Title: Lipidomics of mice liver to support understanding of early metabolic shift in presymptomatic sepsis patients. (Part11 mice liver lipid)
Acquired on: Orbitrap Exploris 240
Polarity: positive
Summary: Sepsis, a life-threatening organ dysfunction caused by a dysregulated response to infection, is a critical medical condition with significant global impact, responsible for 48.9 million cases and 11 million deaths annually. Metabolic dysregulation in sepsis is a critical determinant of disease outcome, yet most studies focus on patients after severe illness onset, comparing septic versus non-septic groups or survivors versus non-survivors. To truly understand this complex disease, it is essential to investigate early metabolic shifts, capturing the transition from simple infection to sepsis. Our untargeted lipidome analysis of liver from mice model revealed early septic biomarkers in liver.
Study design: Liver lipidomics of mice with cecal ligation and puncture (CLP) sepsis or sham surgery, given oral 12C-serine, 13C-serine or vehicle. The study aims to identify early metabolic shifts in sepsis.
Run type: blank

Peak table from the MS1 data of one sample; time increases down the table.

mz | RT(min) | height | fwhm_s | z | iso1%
775.564 | 19.37 | 8.4e4 | 11 | - | -
557.446 | 19.37 | 7.2e4 | 41 | - | -
469.393 | 19.37 | 6.5e4 | 121 | - | -
748.214 | 19.37 | 5.7e4 | 4 | - | -
427.846 | 19.37 | 5.3e4 | 30 | - | -
614.409 | 19.37 | 5.1e4 | 8 | - | -
788.577 | 19.38 | 1.1e5 | 3 | - | -
714.525 | 19.38 | 9.8e4 | 14 | - | -
702.214 | 19.38 | 7.2e4 | 136 | 1 | 68
953.041 | 19.38 | 6.8e4 | 20 | - | -
875.318 | 19.38 | 6.7e4 | 28 | - | -
820.602 | 19.38 | 6.7e4 | 5 | - | -
710.519 | 19.38 | 6.1e4 | 7 | - | -
643.819 | 19.38 | 4.8e4 | 6 | - | -
862.625 | 19.38 | 4.7e4 | 14 | - | -
776.234 | 19.39 | 7.2e4 | 12 | - | -
825.603 | 19.39 | 6.7e4 | 10 | - | -
675.508 | 19.39 | 6.6e4 | 12 | - | -
259.916 | 19.39 | 5.8e4 | 10 | - | -
590.551 | 19.40 | 1.0e5 | 179 | - | -
798.927 | 19.40 | 6.9e4 | 39 | - | -
233.913 | 19.40 | 6.3e4 | 24 | - | -
327.008 | 19.40 | 5.9e4 | 76 | - | -
738.043 | 19.40 | 5.6e4 | 12 | - | -
267.132 | 19.40 | 4.9e4 | 14 | - | -
765.575 | 19.41 | 1.1e5 | 71 | - | -
824.603 | 19.41 | 6.1e4 | 9 | - | -
559.425 | 19.41 | 6.1e4 | 23 | - | -
342.191 | 19.41 | 5.8e4 | 26 | - | -
735.539 | 19.42 | 1.1e5 | 6 | - | -
801.587 | 19.42 | 9.1e4 | 8 | - | -
782.582 | 19.42 | 9.0e4 | 10 | - | -
731.203 | 19.42 | 7.7e4 | 6 | - | -
1159.355 | 19.42 | 5.9e4 | 18 | - | -
699.515 | 19.43 | 6.8e4 | 10 | - | -
1071.791 | 19.43 | 6.6e4 | 11 | - | -
808.592 | 19.43 | 6.2e4 | 5 | - | -
776.572 | 19.43 | 5.9e4 | 7 | - | -
653.408 | 19.43 | 5.2e4 | 5 | - | -
1034.823 | 19.43 | 5.2e4 | 14 | - | -
406.389 | 19.43 | 5.1e4 | 6 | - | -
541.451 | 19.43 | 4.8e4 | 19 | - | -
794.581 | 19.44 | 8.2e4 | 11 | - | -
760.057 | 19.44 | 7.8e4 | 7 | - | -
780.571 | 19.44 | 7.4e4 | 5 | - | -
673.414 | 19.44 | 5.2e4 | 7 | - | -
343.131 | 19.44 | 5.1e4 | 7 | - | -
480.426 | 19.44 | 4.8e4 | 5 | - | -
919.673 | 19.44 | 4.6e4 | 8 | - | -
722.583 | 19.45 | 2.0e5 | 297 | - | -
277.910 | 19.45 | 1.5e5 | 157 | - | -
840.126 | 19.45 | 1.3e5 | 60 | - | -
760.548 | 19.45 | 9.1e4 | 5 | - | -
535.335 | 19.45 | 6.6e4 | 11 | - | -
631.393 | 19.45 | 6.2e4 | 15 | 2 | 76
743.678 | 19.45 | 5.6e4 | 3 | - | -
516.374 | 19.45 | 5.3e4 | 5 | - | -
779.577 | 19.46 | 8.9e4 | 18 | - | -
981.598 | 19.46 | 5.9e4 | 8 | - | -
672.526 | 19.46 | 5.9e4 | 22 | - | -
529.414 | 19.46 | 5.7e4 | 24 | - | -
363.310 | 19.46 | 5.3e4 | 16 | - | -
920.557 | 19.46 | 5.2e4 | 5 | - | -
568.348 | 19.46 | 5.0e4 | 3 | - | -
385.178 | 19.46 | 4.7e4 | 10 | - | -
788.578 | 19.48 | 8.4e4 | 14 | - | -
453.344 | 19.48 | 7.1e4 | 43 | - | -
956.707 | 19.48 | 5.9e4 | 11 | - | -
352.246 | 19.48 | 4.9e4 | 9 | - | -
469.296 | 19.48 | 4.8e4 | 7 | - | -
693.511 | 19.49 | 7.8e4 | 6 | - | -
718.530 | 19.49 | 6.8e4 | 7 | - | -
573.359 | 19.49 | 6.2e4 | 8 | - | -
865.529 | 19.49 | 5.3e4 | 12 | - | -
723.581 | 19.49 | 5.2e4 | 12 | - | -
855.971 | 19.50 | 7.2e4 | 38 | - | -
734.528 | 19.50 | 5.9e4 | 9 | - | -
746.559 | 19.50 | 5.6e4 | 5 | - | -
309.227 | 19.50 | 5.4e4 | 16 | - | -
585.443 | 19.51 | 8.4e4 | 37 | - | -
864.635 | 19.51 | 8.0e4 | 10 | - | -
695.518 | 19.51 | 6.0e4 | 13 | - | -
755.221 | 19.52 | 8.7e4 | 6 | 3 | 85
820.601 | 19.52 | 7.1e4 | 6 | - | -
211.144 | 19.52 | 6.0e4 | 65 | - | -
273.167 | 19.52 | 5.9e4 | 21 | - | -
796.084 | 19.52 | 4.7e4 | 5 | - | -
353.266 | 19.52 | 4.6e4 | 9 | - | -
743.546 | 19.53 | 1.1e5 | 41 | - | -
663.167 | 19.53 | 6.9e4 | 3 | - | -
559.424 | 19.53 | 6.9e4 | 9 | - | -
953.581 | 19.53 | 5.1e4 | 24 | - | -
402.270 | 19.53 | 4.9e4 | 7 | - | -
767.563 | 19.54 | 8.0e4 | 24 | - | -
658.477 | 19.54 | 5.3e4 | 6 | - | -
934.028 | 19.54 | 5.0e4 | 6 | - | -
643.485 | 19.55 | 1.4e5 | 82 | - | -
662.498 | 19.55 | 1.3e5 | 6 | - | -
830.611 | 19.55 | 9.9e4 | 11 | - | -
609.381 | 19.55 | 8.8e4 | 279 | - | -
757.556 | 19.55 | 8.6e4 | 48 | 3 | 99
806.592 | 19.55 | 8.5e4 | 13 | - | -
673.494 | 19.55 | 8.4e4 | 17 | - | -
1071.791 | 19.55 | 5.9e4 | 5 | 1 | 95
934.680 | 19.55 | 5.9e4 | 3 | - | -
792.576 | 19.55 | 5.5e4 | 3 | - | -
534.283 | 19.55 | 5.4e4 | 29 | - | -
436.399 | 19.55 | 5.2e4 | 21 | - | -
1007.724 | 19.56 | 1.2e5 | 155 | 1 | 43
305.303 | 19.56 | 7.2e4 | 128 | - | -
728.535 | 19.56 | 7.1e4 | 14 | - | -
834.616 | 19.56 | 6.5e4 | 16 | - | -
492.884 | 19.56 | 5.9e4 | 52 | - | -
565.567 | 19.56 | 5.3e4 | 5 | - | -
480.841 | 19.56 | 4.9e4 | 6 | - | -
953.377 | 19.56 | 4.8e4 | 7 | - | -
320.960 | 19.56 | 4.7e4 | 7 | - | -
769.566 | 19.57 | 7.8e4 | 5 | - | -
775.066 | 19.57 | 6.6e4 | 5 | - | -
587.868 | 19.57 | 6.1e4 | 18 | - | -
578.939 | 19.57 | 5.9e4 | 7 | - | -
322.210 | 19.57 | 5.6e4 | 26 | - | -
659.514 | 19.57 | 5.1e4 | 6 | - | -
685.204 | 19.58 | 7.1e4 | 18 | - | -
414.868 | 19.58 | 6.5e4 | 32 | - | -
1034.822 | 19.58 | 5.4e4 | 11 | - | -
477.302 | 19.58 | 5.4e4 | 7 | - | -
425.364 | 19.58 | 5.1e4 | 18 | - | -
598.453 | 19.60 | 1.1e5 | 270 | - | -
1035.681 | 19.60 | 9.1e4 | 247 | - | -
436.261 | 19.60 | 5.9e4 | 6 | - | -
229.180 | 19.60 | 5.9e4 | 45 | - | -
469.393 | 19.60 | 5.8e4 | 7 | - | -
817.609 | 19.61 | 1.3e5 | 22 | - | -
642.479 | 19.61 | 9.3e4 | 202 | - | -
779.579 | 19.61 | 8.8e4 | 14 | - | -
688.520 | 19.61 | 8.2e4 | 20 | - | -
891.648 | 19.61 | 5.8e4 | 11 | - | -
385.179 | 19.61 | 5.5e4 | 18 | - | -
920.558 | 19.61 | 4.6e4 | 5 | - | -
745.548 | 19.62 | 1.5e5 | 8 | - | -
607.459 | 19.62 | 1.1e5 | 98 | - | -
791.589 | 19.62 | 1.1e5 | 43 | - | -
412.853 | 19.62 | 7.0e4 | 18 | - | -
731.203 | 19.62 | 6.4e4 | 6 | - | -
687.507 | 19.63 | 1.2e5 | 28 | - | -
894.999 | 19.63 | 9.7e4 | 22 | - | -
786.574 | 19.63 | 6.3e4 | 12 | - | -
557.348 | 19.63 | 5.7e4 | 37 | - | -
573.441 | 19.63 | 5.2e4 | 12 | - | -
832.608 | 19.64 | 1.2e5 | 18 | - | -
624.138 | 19.64 | 9.4e4 | 25 | - | -
238.099 | 19.64 | 5.1e4 | 11 | - | -
782.582 | 19.65 | 8.5e4 | 22 | - | -
206.894 | 19.65 | 8.0e4 | 180 | - | -
491.309 | 19.65 | 7.1e4 | 16 | - | -
521.830 | 19.65 | 7.0e4 | 50 | - | -
740.883 | 19.65 | 6.9e4 | 17 | - | -
768.563 | 19.65 | 6.1e4 | 15 | - | -
760.058 | 19.65 | 5.7e4 | 8 | - | -
979.764 | 19.65 | 5.0e4 | 12 | - | -
753.561 | 19.66 | 9.6e4 | 43 | - | -
714.527 | 19.66 | 8.0e4 | 16 | - | -
543.842 | 19.66 | 6.4e4 | 27 | - | -
1130.335 | 19.66 | 5.6e4 | 21 | - | -
614.409 | 19.66 | 5.0e4 | 15 | - | -
775.689 | 19.66 | 4.7e4 | 5 | - | -
749.549 | 19.67 | 8.5e4 | 18 | - | -
726.535 | 19.67 | 7.2e4 | 5 | - | -
828.606 | 19.67 | 6.9e4 | 6 | - | -
700.520 | 19.67 | 6.9e4 | 13 | - | -
1024.620 | 19.67 | 6.7e4 | 31 | - | -
746.560 | 19.67 | 6.4e4 | 24 | - | -
475.414 | 19.67 | 5.3e4 | 4 | - | -
769.563 | 19.68 | 9.0e4 | 10 | 1 | 74
837.620 | 19.68 | 8.2e4 | 30 | - | -
363.310 | 19.68 | 5.1e4 | 15 | - | -
897.666 | 19.69 | 1.1e5 | 39 | - | -
933.693 | 19.69 | 1.0e5 | 36 | - | -
751.556 | 19.69 | 1.0e5 | 56 | - | -
718.531 | 19.69 | 9.7e4 | 13 | - | -
775.565 | 19.69 | 6.9e4 | 30 | - | -
573.359 | 19.69 | 5.7e4 | 7 | - | -
796.086 | 19.69 | 5.3e4 | 8 | - | -
372.102 | 19.69 | 5.1e4 | 8 | - | -
1100.813 | 19.69 | 4.9e4 | 10 | 2 | 149
772.568 | 19.71 | 1.2e5 | 15 | - | -
789.078 | 19.71 | 8.7e4 | 20 | - | -
760.548 | 19.71 | 8.6e4 | 26 | - | -
809.593 | 19.71 | 7.0e4 | 6 | - | -
321.263 | 19.71 | 6.2e4 | 106 | - | -
799.588 | 19.71 | 5.4e4 | 5 | - | -
624.471 | 19.72 | 7.3e4 | 5 | - | -
354.895 | 19.72 | 5.3e4 | 18 | - | -
952.702 | 19.72 | 5.3e4 | 4 | - | -
744.261 | 19.72 | 4.8e4 | 9 | - | -
801.588 | 19.73 | 9.6e4 | 8 | - | -
674.504 | 19.73 | 8.6e4 | 147 | - | -
279.159 | 19.73 | 6.9e4 | 166 | - | -
297.204 | 19.73 | 5.8e4 | 63 | - | -
1008.729 | 19.73 | 5.5e4 | 13 | - | -
820.602 | 19.73 | 5.2e4 | 5 | - | -
322.210 | 19.73 | 5.1e4 | 5 | - | -
868.647 | 19.74 | 1.1e5 | 76 | - | -
894.662 | 19.74 | 8.1e4 | 73 | - | -
759.672 | 19.74 | 8.1e4 | 38 | - | -
675.508 | 19.74 | 7.5e4 | 30 | - | -
565.855 | 19.74 | 6.9e4 | 42 | - | -
494.442 | 19.74 | 5.8e4 | 26 | - | -
701.193 | 19.75 | 1.3e5 | 43 | - | -
817.276 | 19.75 | 9.3e4 | 49 | - | -
688.519 | 19.75 | 8.2e4 | 32 | - | -
996.604 | 19.75 | 7.4e4 | 12 | - | -
643.819 | 19.75 | 6.7e4 | 6 | - | -
560.871 | 19.75 | 4.6e4 | 13 | - | -
757.890 | 19.76 | 6.7e4 | 6 | - | -
663.166 | 19.76 | 6.2e4 | 5 | - | -
1159.354 | 19.76 | 6.0e4 | 6 | - | -
984.727 | 19.77 | 1.3e5 | 73 | - | -
755.553 | 19.77 | 8.4e4 | 8 | - | -
380.337 | 19.77 | 7.0e4 | 276 | - | -
728.532 | 19.77 | 6.3e4 | 3 | - | -
934.028 | 19.77 | 6.0e4 | 14 | - | -
310.009 | 19.77 | 6.0e4 | 13 | - | -
704.779 | 19.77 | 5.9e4 | 8 | - | -
780.569 | 19.78 | 8.6e4 | 4 | - | -
777.235 | 19.78 | 7.8e4 | 26 | 3 | 179
776.234 | 19.78 | 6.2e4 | 8 | - | -
758.055 | 19.78 | 6.2e4 | 7 | - | -
353.266 | 19.78 | 5.6e4 | 5 | - | -
551.345 | 19.78 | 5.1e4 | 6 | - | -
905.657 | 19.78 | 5.0e4 | 3 | - | -
673.414 | 19.78 | 4.8e4 | 18 | - | -
909.555 | 19.78 | 4.6e4 | 12 | - | -
771.567 | 19.79 | 6.0e4 | 10 | - | -
225.121 | 19.79 | 5.4e4 | 5 | - | -
1101.817 | 19.79 | 4.9e4 | 5 | - | -
898.168 | 19.80 | 1.2e5 | 30 | - | -
1048.803 | 19.80 | 7.1e4 | 27 | - | -
755.222 | 19.80 | 7.0e4 | 7 | - | -
848.629 | 19.80 | 7.0e4 | 9 | - | -
875.318 | 19.80 | 7.0e4 | 9 | - | -
796.582 | 19.80 | 6.9e4 | 7 | - | -
784.575 | 19.80 | 6.5e4 | 3 | - | -
631.393 | 19.80 | 6.3e4 | 8 | - | -
298.347 | 19.80 | 5.3e4 | 40 | - | -
480.426 | 19.80 | 4.9e4 | 12 | - | -
972.721 | 19.80 | 4.9e4 | 3 | - | -
953.042 | 19.82 | 7.0e4 | 7 | - | -
573.360 | 19.83 | 7.6e4 | 15 | - | -
1072.295 | 19.83 | 7.3e4 | 19 | - | -
738.042 | 19.83 | 5.3e4 | 8 | - | -
1006.720 | 19.84 | 1.3e5 | 276 | - | -
735.538 | 19.84 | 8.5e4 | 16 | - | -
615.454 | 19.84 | 7.2e4 | 7 | - | -
703.215 | 19.84 | 6.1e4 | 13 | - | -
748.050 | 19.84 | 5.6e4 | 5 | - | -
477.302 | 19.84 | 5.5e4 | 7 | - | -
238.099 | 19.84 | 5.1e4 | 8 | - | -
549.860 | 19.84 | 4.7e4 | 10 | - | -
406.121 | 19.85 | 1.2e5 | 208 | - | -
840.624 | 19.85 | 1.0e5 | 95 | - | -
499.314 | 19.85 | 9.0e4 | 102 | - | -
809.592 | 19.85 | 7.0e4 | 8 | - | -
952.704 | 19.85 | 6.4e4 | 13 | - | -
497.424 | 19.85 | 5.7e4 | 28 | - | -
786.576 | 19.86 | 8.3e4 | 7 | - | -
830.609 | 19.86 | 7.8e4 | 11 | - | -
775.065 | 19.86 | 7.3e4 | 9 | - | -
818.100 | 19.86 | 6.8e4 | 7 | - | -
820.602 | 19.86 | 6.7e4 | 4 | - | -
864.635 | 19.86 | 6.1e4 | 15 | - | -
672.527 | 19.86 | 5.8e4 | 7 | - | -
699.515 | 19.86 | 5.7e4 | 9 | - | -
759.901 | 19.87 | 1.1e5 | 33 | - | -
1130.335 | 19.87 | 6.9e4 | 33 | - | -
953.375 | 19.87 | 6.4e4 | 5 | - | -
792.576 | 19.87 | 6.3e4 | 7 | - | -
565.566 | 19.87 | 5.0e4 | 11 | - | -
604.791 | 19.88 | 1.1e5 | 5 | - | -
927.688 | 19.88 | 9.8e4 | 87 | - | -
856.972 | 19.88 | 7.3e4 | 11 | - | -
914.346 | 19.88 | 7.0e4 | 22 | - | -
499.816 | 19.88 | 5.3e4 | 6 | - | -
445.346 | 19.88 | 4.8e4 | 3 | - | -
237.083 | 19.88 | 4.7e4 | 6 | - | -
859.628 | 19.89 | 8.6e4 | 8 | - | -
719.535 | 19.89 | 7.7e4 | 14 | - | -
734.528 | 19.89 | 7.4e4 | 9 | - | -
704.780 | 19.89 | 5.9e4 | 6 | - | -
262.050 | 19.89 | 5.2e4 | 9 | - | -
784.575 | 19.90 | 8.7e4 | 3 | - | -
695.520 | 19.90 | 6.4e4 | 5 | - | -
329.005 | 19.90 | 6.3e4 | 104 | - | -
700.520 | 19.90 | 5.7e4 | 5 | - | -
585.109 | 19.90 | 5.5e4 | 9 | - | -
490.870 | 19.90 | 5.3e4 | 18 | - | -
869.647 | 19.91 | 1.0e5 | 70 | - | -
628.385 | 19.91 | 9.2e4 | 278 | - | -
631.895 | 19.91 | 6.3e4 | 8 | - | -
558.857 | 19.91 | 5.2e4 | 3 | - | -
665.460 | 19.92 | 6.7e4 | 20 | - | -
1043.771 | 19.92 | 6.3e4 | 12 | - | -
725.535 | 19.92 | 5.4e4 | 5 | - | -
491.309 | 19.94 | 6.8e4 | 15 | - | -
513.322 | 19.94 | 6.5e4 | 36 | - | -
848.628 | 19.94 | 6.2e4 | 4 | - | -
823.603 | 19.94 | 5.9e4 | 4 | - | -
494.441 | 19.94 | 5.5e4 | 18 | - | -
379.917 | 19.95 | 7.4e4 | 62 | - | -
320.960 | 19.95 | 5.2e4 | 7 | - | -
1080.793 | 19.95 | 5.1e4 | 3 | - | -
1014.252 | 19.96 | 9.4e4 | 143 | - | -
895.333 | 19.96 | 9.1e4 | 41 | - | -
991.735 | 19.96 | 6.5e4 | 11 | - | -
972.723 | 19.96 | 6.2e4 | 17 | - | -
273.167 | 19.96 | 5.9e4 | 26 | - | -
607.959 | 19.96 | 5.7e4 | 5 | - | -
1041.635 | 19.96 | 5.4e4 | 4 | - | -
208.891 | 19.96 | 5.3e4 | 8 | - | -
832.239 | 19.96 | 5.0e4 | 6 | - | -
817.943 | 19.97 | 1.0e5 | 12 | - | -
1071.791 | 19.97 | 7.5e4 | 34 | - | -
847.618 | 19.97 | 7.3e4 | 18 | - | -
699.798 | 19.97 | 6.9e4 | 10 | - | -
549.918 | 19.97 | 5.7e4 | 13 | - | -
498.452 | 19.97 | 5.2e4 | 8 | - | -
744.653 | 19.97 | 5.1e4 | 9 | - | -
796.583 | 19.98 | 9.0e4 | 12 | - | -
855.971 | 19.98 | 7.8e4 | 7 | - | -
914.678 | 19.98 | 7.5e4 | 12 | - | -
777.236 | 19.98 | 5.6e4 | 3 | - | -
979.764 | 19.98 | 5.3e4 | 13 | - | -
584.358 | 19.98 | 4.9e4 | 18 | - | -
1020.768 | 19.98 | 4.8e4 | 5 | - | -
578.437 | 19.99 | 8.5e4 | 177 | - | -
787.244 | 19.99 | 6.9e4 | 5 | - | -
299.062 | 19.99 | 4.9e4 | 5 | - | -
389.974 | 19.99 | 4.9e4 | 9 | - | -
760.057 | 20.00 | 9.9e4 | 11 | - | -
285.154 | 20.00 | 6.7e4 | 68 | - | -
585.109 | 20.00 | 6.7e4 | 4 | - | -
220.003 | 20.00 | 6.4e4 | 40 | - | -
762.891 | 20.00 | 6.1e4 | 6 | - | -
226.159 | 20.00 | 4.6e4 | 9 | - | -
673.494 | 20.01 | 7.1e4 | 14 | - | -
786.579 | 20.01 | 6.9e4 | 5 | - | -
760.821 | 20.01 | 6.6e4 | 13 | - | -
748.217 | 20.01 | 6.6e4 | 3 | - | -
425.364 | 20.01 | 5.9e4 | 20 | - | -
762.821 | 20.01 | 5.8e4 | 16 | - | -
1021.701 | 20.01 | 5.6e4 | 9 | - | -
427.846 | 20.01 | 5.6e4 | 33 | - | -
363.310 | 20.01 | 5.5e4 | 28 | - | -
849.628 | 20.01 | 4.8e4 | 7 | - | -
751.557 | 20.02 | 1.0e5 | 18 | - | -
1129.834 | 20.02 | 6.0e4 | 12 | - | -
536.166 | 20.02 | 5.9e4 | 44 | - | -
700.519 | 20.02 | 4.8e4 | 9 | - | -
573.852 | 20.03 | 8.3e4 | 123 | - | -
864.635 | 20.03 | 6.3e4 | 6 | - | -
1048.802 | 20.03 | 6.1e4 | 11 | - | -
309.227 | 20.03 | 5.5e4 | 26 | - | -
406.389 | 20.03 | 5.5e4 | 5 | - | -
529.414 | 20.03 | 5.2e4 | 11 | - | -
787.076 | 20.05 | 9.7e4 | 13 | - | -
259.916 | 20.05 | 5.7e4 | 17 | - | -
718.528 | 20.05 | 4.9e4 | 5 | - | -
342.191 | 20.06 | 6.1e4 | 56 | - | -
237.083 | 20.06 | 5.8e4 | 36 | - | -
310.009 | 20.06 | 5.4e4 | 9 | - | -
682.805 | 20.06 | 5.3e4 | 5 | - | -
770.063 | 20.06 | 5.1e4 | 5 | - | -
585.443 | 20.07 | 8.6e4 | 55 | - | -
784.575 | 20.07 | 8.1e4 | 11 | - | -
1042.770 | 20.07 | 7.8e4 | 63 | - | -
697.512 | 20.07 | 6.4e4 | 4 | - | -
1076.764 | 20.07 | 6.1e4 | 26 | - | -
770.850 | 20.07 | 5.9e4 | 7 | - | -
568.348 | 20.07 | 5.2e4 | 5 | - | -
809.594 | 20.08 | 8.5e4 | 3 | - | -
965.713 | 20.08 | 8.4e4 | 53 | - | -
815.596 | 20.08 | 7.2e4 | 13 | - | -
776.573 | 20.08 | 7.1e4 | 38 | - | -
834.615 | 20.08 | 6.7e4 | 5 | - | -
709.824 | 20.08 | 5.9e4 | 16 | - | -
833.605 | 20.08 | 5.8e4 | 10 | - | -
565.855 | 20.08 | 5.2e4 | 11 | - | -
565.761 | 20.08 | 4.7e4 | 4 | - | -
499.816 | 20.08 | 4.7e4 | 3 | - | -
983.715 | 20.09 | 6.6e4 | 105 | - | -
534.283 | 20.09 | 5.2e4 | 12 | - | -
905.662 | 20.09 | 5.1e4 | 6 | - | -
801.587 | 20.10 | 1.2e5 | 20 | - | -
803.588 | 20.10 | 8.7e4 | 6 | - | -
920.559 | 20.10 | 4.7e4 | 5 | - | -
463.130 | 20.10 | 4.6e4 | 5 | - | -
894.999 | 20.11 | 1.0e5 | 23 | - | -
760.552 | 20.11 | 1.0e5 | 9 | - | -
1043.272 | 20.11 | 9.0e4 | 192 | - | -
